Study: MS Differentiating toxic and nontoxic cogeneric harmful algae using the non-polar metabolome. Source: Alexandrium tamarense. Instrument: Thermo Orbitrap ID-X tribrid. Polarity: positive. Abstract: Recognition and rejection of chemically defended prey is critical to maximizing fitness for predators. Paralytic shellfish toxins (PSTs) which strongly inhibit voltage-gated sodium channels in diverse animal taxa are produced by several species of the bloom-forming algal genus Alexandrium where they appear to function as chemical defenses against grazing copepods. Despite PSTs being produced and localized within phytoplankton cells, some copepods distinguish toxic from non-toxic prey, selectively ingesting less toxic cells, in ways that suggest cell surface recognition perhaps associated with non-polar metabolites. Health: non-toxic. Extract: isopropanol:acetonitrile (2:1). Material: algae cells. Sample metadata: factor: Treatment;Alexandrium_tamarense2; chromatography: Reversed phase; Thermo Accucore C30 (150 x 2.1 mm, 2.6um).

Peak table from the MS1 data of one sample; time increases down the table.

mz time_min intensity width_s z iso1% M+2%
886.786 8.37 6.5e5 7 1 65 -
1197.903 8.38 9.0e5 6 1 96 -
413.266 8.38 7.9e5 5 1 30 -
1144.939 8.38 7.2e5 7 - - -
1247.919 8.38 5.4e5 7 1 96 55
972.802 8.39 6.8e5 4 1 89 -
1095.856 8.39 6.4e5 7 1 92 -
1147.887 8.39 5.5e5 6 1 75 -
436.342 8.39 5.3e5 9 - - -
1090.901 8.40 2.4e6 14 - - -
1034.854 8.40 6.5e5 4 1 71 -
1126.880 8.41 2.0e6 4 1 83 41
1145.872 8.41 6.5e5 5 1 74 -
929.757 8.41 2.9e6 4 1 68 23
994.880 8.41 2.7e6 4 1 75 26
952.833 8.41 9.6e5 4 1 73 -
1005.788 8.41 7.8e5 3 1 79 34
1070.911 8.41 6.3e5 4 1 84 42
956.864 8.42 2.2e6 3 1 71 -
1008.896 8.42 1.9e6 4 1 74 30
878.729 8.42 1.7e6 3 1 30 -
903.741 8.42 1.5e6 4 1 59 22
982.880 8.42 1.0e6 4 1 94 33
1084.927 8.42 5.3e5 3 1 75 41
880.797 8.43 3.1e6 4 1 57 12
942.849 8.43 3.1e6 4 1 72 -
1140.917 8.43 2.7e6 27 - - -
968.864 8.43 1.7e6 4 1 59 27
861.774 8.43 1.1e6 11 - - -
888.801 8.43 5.0e5 7 1 45 -
953.873 8.43 4.7e5 4 - - -
877.805 8.45 1.3e6 5 - - -
1703.506 8.45 7.5e5 3 1 137 -
820.813 8.45 7.2e5 8 - - -
860.770 8.46 1.9e6 9 - - -
804.744 8.46 1.2e6 5 1 47 -
1677.491 8.46 9.5e5 3 1 108 -
750.734 8.46 8.9e5 7 1 49 -
936.802 8.46 8.6e5 7 1 72 -
1581.190 8.46 6.0e5 4 - - -
1729.521 8.46 5.5e5 5 1 153 -
1658.446 8.47 2.0e6 4 1 148 80
864.802 8.47 1.0e6 4 1 51 -
577.519 8.47 9.6e5 6 1 34 -
895.697 8.47 9.0e5 4 1 52 -
828.744 8.47 7.4e5 4 1 54 -
1632.431 8.48 4.2e6 4 1 106 61
904.833 8.48 6.8e5 5 - - -
1024.833 8.49 3.7e6 4 1 58 26
851.789 8.49 3.2e6 4 1 18 11
878.817 8.49 2.7e6 4 1 48 -
910.786 8.49 1.9e6 4 1 50 18
1606.416 8.49 1.9e6 3 1 117 77
523.472 8.49 1.7e6 4 1 37 -
1575.444 8.49 1.6e6 3 1 89 61
1219.967 8.49 1.5e6 10 1 51 -
549.488 8.49 1.3e6 4 1 51 -
1268.979 8.49 1.2e6 11 - - -
852.793 8.49 1.1e6 4 1 31 -
173.448 8.49 8.3e5 10 - - -
924.838 8.49 5.1e5 2 - - -
850.786 8.50 3.7e6 3 - - -
1943.523 8.50 1.2e6 3 1 118 -
173.449 8.50 8.8e5 6 - - -
1213.031 8.50 8.1e5 5 1 89 36
863.781 8.50 6.3e5 4 - - -
1688.515 8.50 5.3e5 6 1 59 -
1058.911 8.50 4.8e5 4 - - -
801.695 8.51 2.9e6 4 1 45 16
868.739 8.51 1.3e6 3 - - -
894.755 8.51 1.0e6 3 - - -
1713.527 8.51 5.9e5 5 1 144 88
905.837 8.51 4.8e5 9 - - -
858.791 8.52 2.8e6 4 1 63 22
900.800 8.52 2.5e6 3 - - -
1141.920 8.52 2.1e6 28 - - -
1947.520 8.52 1.0e6 6 1 49 -
1280.958 8.52 7.9e5 5 1 121 49
1679.506 8.52 3.2e6 7 1 132 70
916.797 8.52 2.2e6 5 1 77 27
978.885 8.52 1.2e6 4 1 57 -
952.869 8.52 1.1e6 4 1 69 -
1684.462 8.52 9.9e5 5 1 136 75
1269.983 8.52 9.3e5 12 1 61 -
906.791 8.52 8.7e5 4 1 75 -
913.762 8.52 6.0e5 3 1 64 -
966.885 8.52 5.6e5 6 1 86 -
928.869 8.52 5.1e5 5 - - -
1036.869 8.53 2.2e6 4 1 78 34
1218.964 8.53 1.7e6 11 - - -
1170.955 8.53 5.7e5 7 - - -
921.859 8.53 5.2e5 9 - - -
1705.522 8.54 2.8e6 4 1 100 48
902.817 8.54 2.6e6 5 1 65 19
1731.537 8.54 1.7e6 4 1 107 71
1736.492 8.54 7.7e5 3 1 71 40
1068.917 8.54 7.5e5 4 1 88 -
1093.920 8.55 3.2e6 8 1 41 12
901.798 8.55 9.4e5 6 1 64 -
930.849 8.55 9.0e5 5 1 68 -
